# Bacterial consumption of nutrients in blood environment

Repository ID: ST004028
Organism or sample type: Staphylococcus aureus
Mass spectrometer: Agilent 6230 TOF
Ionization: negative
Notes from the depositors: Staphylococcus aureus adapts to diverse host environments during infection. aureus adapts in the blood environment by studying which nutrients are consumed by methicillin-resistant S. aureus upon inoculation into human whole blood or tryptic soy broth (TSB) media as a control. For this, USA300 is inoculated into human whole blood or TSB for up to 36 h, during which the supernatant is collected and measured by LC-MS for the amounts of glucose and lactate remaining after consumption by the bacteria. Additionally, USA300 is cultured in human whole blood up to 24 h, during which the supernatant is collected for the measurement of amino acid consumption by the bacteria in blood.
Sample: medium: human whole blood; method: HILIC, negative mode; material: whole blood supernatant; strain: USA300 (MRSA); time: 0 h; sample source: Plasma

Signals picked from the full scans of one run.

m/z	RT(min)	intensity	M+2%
617.340	0.99	1.7e5	-
271.989	0.99	1.6e5	-
289.994	0.99	1.6e5	-
543.269	0.99	1.3e5	-
549.299	0.99	1.2e5	-
563.289	0.99	1.2e5	-
256.876	0.99	1.1e5	-
591.321	0.99	1.0e5	80
571.299	0.99	1.0e5	-
254.879	0.99	1.0e5	-
637.381	0.99	9.3e4	99
565.298	0.99	8.9e4	41
561.280	0.99	8.9e4	-
519.277	0.99	8.9e4	-
287.995	0.99	7.9e4	-
589.306	0.99	7.8e4	-
541.260	0.99	7.6e4	-
254.980	0.99	7.2e4	-
505.311	0.99	7.0e4	-
521.293	0.99	6.9e4	-
629.370	0.99	6.4e4	-
615.327	0.99	6.3e4	-
539.266	0.99	6.0e4	-
471.206	0.99	6.0e4	-
629.445	0.99	5.9e4	-
521.411	0.99	5.8e4	-
473.211	0.99	5.6e4	-
569.291	0.99	5.5e4	-
445.190	0.99	5.3e4	-
555.290	0.99	5.3e4	-
535.273	0.99	5.3e4	-
473.311	0.99	5.3e4	-
237.984	0.99	5.1e4	-
559.278	0.99	5.0e4	-
587.300	0.99	4.9e4	-
206.787	0.99	4.9e4	-
427.259	0.99	4.9e4	-
515.262	0.99	4.7e4	-
635.374	0.99	4.5e4	-
537.276	0.99	4.4e4	-
